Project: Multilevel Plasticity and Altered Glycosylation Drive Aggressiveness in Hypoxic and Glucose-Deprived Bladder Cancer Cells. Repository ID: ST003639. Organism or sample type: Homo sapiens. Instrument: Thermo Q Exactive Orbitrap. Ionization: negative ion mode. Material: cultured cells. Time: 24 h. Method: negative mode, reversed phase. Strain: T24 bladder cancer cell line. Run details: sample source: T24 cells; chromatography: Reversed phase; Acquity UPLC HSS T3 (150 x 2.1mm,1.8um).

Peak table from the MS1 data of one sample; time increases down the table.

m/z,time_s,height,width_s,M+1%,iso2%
223.7987,932,3.0e5,14,-,-
132.9805,932,3.0e5,5,-,-
221.8007,932,2.0e5,24,-,-
166.0505,932,1.9e5,6,-,-
152.0348,932,1.8e5,16,-,-
206.9219,933,5.4e5,6,-,-
490.8388,933,5.1e5,6,-,-
187.8394,933,4.7e5,5,-,-
188.9716,933,4.5e5,6,-,-
263.8770,933,4.4e5,6,-,-
278.8210,933,4.3e5,5,-,-
180.9232,933,4.3e5,6,-,-
208.9481,933,4.3e5,6,-,-
142.8960,933,4.2e5,7,-,-
601.7971,933,4.2e5,5,-,-
464.8243,933,3.9e5,4,-,-
532.8115,933,3.9e5,5,-,-
195.8880,933,3.6e5,5,-,-
558.8268,933,3.6e5,6,-,-
222.8995,933,3.5e5,6,-,-
470.8412,933,3.3e5,6,-,-
324.8812,933,3.1e5,6,-,-
278.9120,933,2.9e5,6,-,-
394.8314,933,2.8e5,5,-,-
648.7918,933,2.8e5,4,-,-
182.9212,933,2.7e5,6,-,-
669.7850,933,2.7e5,6,-,-
191.8350,933,2.2e5,5,-,-
194.9242,933,2.1e5,5,-,-
474.8594,933,1.9e5,11,-,-
324.9091,933,1.7e5,11,-,-
454.8691,933,1.6e5,10,-,-
225.7963,933,1.6e5,19,-,-
358.9736,933,1.5e5,12,-,-
129.0914,933,1.5e5,6,-,-
80.9738,933,1.1e5,14,-,-
206.9506,934,6.4e5,6,-,-
316.8590,934,6.3e5,5,-,-
102.9011,934,5.8e5,6,-,-
264.8735,934,5.5e5,6,-,-
